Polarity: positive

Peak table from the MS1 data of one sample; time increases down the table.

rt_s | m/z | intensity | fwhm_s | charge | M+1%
384 | 128.019 | 7.7e3 | 6 | - | -
384 | 327.243 | 4.0e3 | 6 | 1 | 20
384 | 359.190 | 3.9e3 | 2 | - | -
384 | 285.221 | 2.9e3 | 4 | - | -
384 | 126.989 | 2.8e3 | 6 | - | -
384 | 229.142 | 2.7e3 | 3 | - | -
385 | 84.960 | 1.9e4 | 5 | - | -
385 | 422.324 | 8.6e3 | 4 | 1 | 24
385 | 530.321 | 6.1e3 | 4 | - | -
385 | 134.117 | 5.8e3 | 6 | - | -
385 | 125.083 | 2.8e3 | 2 | - | -
385 | 337.105 | 2.6e3 | 5 | - | -
385 | 301.076 | 3.5e3 | 6 | - | -
386 | 648.210 | 4.3e3 | 3 | 1 | 38
386 | 572.370 | 3.3e3 | 4 | - | -
386 | 594.351 | 2.3e3 | 2 | - | -
386 | 782.566 | 1.3e4 | 2 | 1 | 36
386 | 725.554 | 1.2e4 | 2 | 1 | 36
386 | 586.242 | 8.5e3 | 3 | - | -
386 | 564.261 | 7.8e3 | 3 | - | -
386 | 808.582 | 6.5e3 | 3 | 1 | 43
386 | 780.552 | 6.0e3 | 3 | 1 | 41
386 | 587.160 | 5.0e3 | 3 | 1 | 28
386 | 516.240 | 4.5e3 | 6 | 1 | 40
386 | 287.609 | 4.5e3 | 4 | - | -
386 | 603.231 | 3.9e3 | 3 | - | -
386 | 310.608 | 2.9e3 | 2 | - | -
386 | 571.183 | 2.8e3 | 3 | - | -
386 | 310.103 | 2.7e3 | 4 | - | -
386 | 568.340 | 2.6e3 | 2 | - | -
386 | 665.205 | 2.4e3 | 3 | - | -
386 | 806.565 | 2.3e3 | 3 | - | -
386 | 301.608 | 1.3e4 | 3 | 2 | 31
386 | 278.607 | 1.3e4 | 4 | - | -
386 | 581.253 | 1.0e4 | 3 | 1 | 21
386 | 548.279 | 4.8e3 | 5 | 1 | 42
386 | 565.273 | 3.7e3 | 3 | 1 | 32
386 | 618.185 | 2.9e3 | 3 | 1 | 39
386 | 270.619 | 2.7e3 | 4 | - | -
386 | 279.619 | 2.6e3 | 3 | - | -
386 | 540.244 | 2.3e3 | 2 | - | -
386 | 757.906 | 2.0e4 | 2 | 2 | 79
386 | 536.228 | 1.9e4 | 3 | 1 | 33
386 | 510.268 | 1.4e4 | 3 | 2 | 68
386 | 470.384 | 1.3e4 | 3 | - | -
386 | 419.256 | 7.7e3 | 3 | 1 | 25
386 | 527.242 | 6.4e3 | 3 | - | -
386 | 998.055 | 5.9e3 | 2 | 1 | 27
386 | 749.915 | 5.6e3 | 3 | 2 | 92
386 | 475.429 | 5.5e3 | 1 | - | -
386 | 261.630 | 4.3e3 | 4 | - | -
386 | 293.621 | 3.9e3 | 3 | 2 | 39
386 | 487.730 | 3.5e3 | 3 | 2 | 58
386 | 525.735 | 3.4e3 | 3 | - | -
386 | 768.890 | 3.4e3 | 2 | - | -
386 | 579.223 | 3.3e3 | 3 | - | -
386 | 518.490 | 2.9e3 | 2 | - | -
386 | 766.888 | 2.9e3 | 2 | 2 | 79
386 | 989.565 | 2.6e3 | 2 | 2 | 112
387 | 481.984 | 2.1e4 | 1 | - | -
387 | 462.518 | 1.3e4 | 2 | - | -
387 | 954.514 | 7.3e3 | 3 | - | -
387 | 252.643 | 6.7e3 | 4 | 2 | 25
387 | 936.505 | 6.1e3 | 3 | 1 | 41
387 | 265.253 | 4.7e3 | 5 | - | -
387 | 528.241 | 4.7e3 | 2 | - | -
387 | 366.173 | 4.7e3 | 4 | 2 | 32
387 | 269.616 | 4.1e3 | 3 | - | -
387 | 485.892 | 3.7e3 | 2 | - | -
387 | 441.237 | 3.4e3 | 3 | - | -
387 | 499.513 | 3.1e3 | 2 | - | -
387 | 501.277 | 5.0e3 | 3 | 2 | 38
387 | 484.665 | 4.8e3 | 2 | - | -
387 | 284.330 | 4.6e3 | 3 | - | -
387 | 778.927 | 1.5e4 | 3 | 2 | 82
387 | 759.578 | 2.5e3 | 6 | - | -
388 | 770.944 | 5.2e3 | 3 | 2 | 86
388 | 489.780 | 5.0e3 | 3 | 2 | 60
388 | 498.784 | 4.8e3 | 4 | - | -
388 | 783.980 | 2.9e3 | 3 | 1 | 70
388 | 517.747 | 2.8e3 | 4 | - | -
388 | 539.279 | 2.0e4 | 3 | 2 | 49
388 | 478.282 | 1.4e4 | 3 | 2 | 32
388 | 529.294 | 7.6e3 | 3 | 2 | 52
388 | 508.757 | 6.2e3 | 3 | 2 | 51
388 | 478.778 | 5.9e3 | 3 | - | -
388 | 520.541 | 4.0e3 | 2 | - | -
388 | 517.740 | 2.6e3 | 3 | - | -
388 | 526.887 | 8.1e3 | 3 | - | -
388 | 791.969 | 6.9e3 | 3 | 2 | 92
388 | 508.751 | 5.9e3 | 3 | 2 | 54
388 | 955.535 | 5.6e3 | 3 | 1 | 44
388 | 271.650 | 5.3e3 | 3 | - | -
388 | 531.797 | 3.9e3 | 5 | - | -
388 | 799.949 | 3.2e3 | 3 | 2 | 76
389 | 184.073 | 1.3e4 | 4 | - | -
389 | 533.842 | 1.2e4 | 4 | 1 | 14
389 | 282.652 | 7.9e3 | 4 | 2 | 28
389 | 373.873 | 6.1e3 | 4 | 3 | 60
389 | 550.316 | 5.6e3 | 4 | 2 | 56
389 | 282.160 | 4.3e3 | 2 | - | -
389 | 831.452 | 3.0e3 | 3 | 2 | 86
389 | 570.782 | 2.5e3 | 4 | 2 | 47
389 | 802.002 | 1.6e4 | 3 | 2 | 88
389 | 483.363 | 1.2e4 | 3 | - | -
389 | 533.343 | 1.1e4 | 2 | 1 | 29
389 | 438.513 | 8.6e3 | 3 | - | -
389 | 433.201 | 6.9e3 | 4 | 1 | 20
389 | 177.957 | 6.6e3 | 6 | - | -
389 | 805.005 | 6.5e3 | 3 | 2 | 99
389 | 552.820 | 5.9e3 | 4 | 2 | 80
389 | 836.500 | 4.3e3 | 3 | 2 | 94
389 | 266.287 | 4.3e3 | 3 | - | -
389 | 368.352 | 4.2e3 | 4 | - | -
389 | 837.000 | 4.0e3 | 3 | 2 | 68
389 | 288.642 | 2.8e3 | 3 | - | -
389 | 794.020 | 2.8e3 | 2 | 2 | 110
389 | 387.196 | 2.5e3 | 5 | 2 | 45
389 | 426.569 | 2.1e4 | 3 | - | -
389 | 460.279 | 1.6e4 | 4 | 1 | 21
389 | 590.330 | 1.2e4 | 4 | 1 | 30
389 | 290.640 | 5.6e3 | 4 | 2 | 37
389 | 240.102 | 4.7e3 | 2 | - | -
389 | 844.494 | 3.5e3 | 3 | 2 | 88
389 | 591.799 | 2.9e3 | 4 | - | -
389 | 372.347 | 2.6e3 | 4 | - | -
389 | 302.187 | 2.3e3 | 2 | - | -
389 | 456.218 | 2.3e3 | 4 | - | -
390 | 289.658 | 1.7e4 | 6 | - | -
390 | 544.758 | 1.5e4 | 3 | - | -
390 | 238.627 | 1.4e4 | 4 | - | -
390 | 314.642 | 1.1e4 | 4 | 2 | 38
390 | 506.285 | 5.4e3 | 5 | - | -
390 | 628.290 | 5.2e3 | 4 | - | -
390 | 583.813 | 4.1e3 | 4 | 2 | 54
390 | 578.276 | 3.6e3 | 4 | - | -
390 | 440.774 | 2.7e3 | 3 | - | -
390 | 560.805 | 2.4e3 | 4 | - | -
390 | 309.629 | 2.4e3 | 5 | - | -
390 | 569.288 | 2.3e3 | 3 | - | -
390 | 552.316 | 1.4e4 | 4 | 1 | 35
390 | 644.263 | 5.5e3 | 5 | - | -
390 | 331.126 | 4.8e3 | 5 | - | -
390 | 612.319 | 4.6e3 | 4 | 1 | 38
390 | 645.278 | 3.9e3 | 5 | 1 | 37
390 | 476.376 | 3.7e3 | 3 | 1 | 32
390 | 691.274 | 2.6e3 | 4 | - | -
390 | 429.781 | 5.6e3 | 4 | 2 | 49
390 | 448.340 | 4.9e3 | 4 | - | -
390 | 545.817 | 2.7e3 | 3 | - | -
391 | 101.951 | 1.0e4 | 1 | - | -
391 | 231.911 | 8.1e3 | 1 | - | -
391 | 151.035 | 6.4e3 | 11 | - | -
391 | 466.293 | 6.5e3 | 4 | - | -
391 | 562.245 | 6.0e3 | 7 | - | -
391 | 284.640 | 4.1e3 | 3 | - | -
391 | 507.218 | 3.2e3 | 3 | - | -
391 | 329.247 | 2.9e3 | 5 | - | -
391 | 568.272 | 2.9e3 | 4 | - | -
391 | 389.307 | 2.4e3 | 3 | - | -
391 | 448.753 | 2.3e3 | 4 | - | -
391 | 594.350 | 1.4e4 | 3 | 1 | 29
391 | 548.372 | 6.5e3 | 3 | 1 | 30
391 | 327.289 | 4.8e3 | 4 | 1 | 29
391 | 400.304 | 4.8e3 | 20 | 1 | 28
391 | 359.190 | 4.1e3 | 4 | - | -
391 | 304.234 | 3.3e3 | 3 | - | -
391 | 285.221 | 2.7e3 | 3 | - | -
392 | 625.390 | 5.2e3 | 24 | - | -
392 | 393.261 | 2.6e3 | 7 | - | -
392 | 570.352 | 2.6e3 | 3 | - | -
392 | 263.237 | 1.1e4 | 4 | 1 | 19
392 | 337.204 | 9.7e3 | 3 | 1 | 19
392 | 319.195 | 8.8e3 | 4 | 1 | 17
392 | 305.662 | 6.9e3 | 4 | 2 | 35
392 | 637.265 | 5.8e3 | 6 | 1 | 30
392 | 363.318 | 3.9e3 | 4 | 1 | 27
392 | 245.227 | 3.6e3 | 4 | - | -
392 | 225.914 | 3.5e3 | 3 | - | -
392 | 258.130 | 3.4e3 | 3 | - | -
392 | 581.306 | 8.7e3 | 3 | - | -
392 | 300.992 | 7.4e3 | 5 | - | -
392 | 621.293 | 5.5e3 | 5 | 1 | 34
392 | 321.238 | 4.7e3 | 4 | 1 | 22
392 | 344.242 | 4.2e3 | 4 | - | -
392 | 378.231 | 3.9e3 | 4 | - | -
392 | 360.220 | 3.9e3 | 4 | - | -
392 | 399.772 | 3.3e3 | 2 | - | -
393 | 274.656 | 9.6e3 | 4 | 2 | 30
393 | 305.247 | 7.3e3 | 5 | - | -
393 | 563.298 | 3.2e3 | 4 | - | -
393 | 362.242 | 4.9e3 | 5 | - | -
393 | 490.287 | 3.7e3 | 3 | - | -
393 | 259.153 | 3.1e3 | 4 | - | -
393 | 298.348 | 1.9e4 | 3 | - | -
393 | 533.388 | 9.7e3 | 31 | - | -
393 | 301.141 | 5.3e3 | 4 | - | -
393 | 125.082 | 2.8e3 | 4 | - | -
393 | 218.151 | 2.4e3 | 21 | - | -
393 | 482.317 | 1.1e4 | 4 | - | -
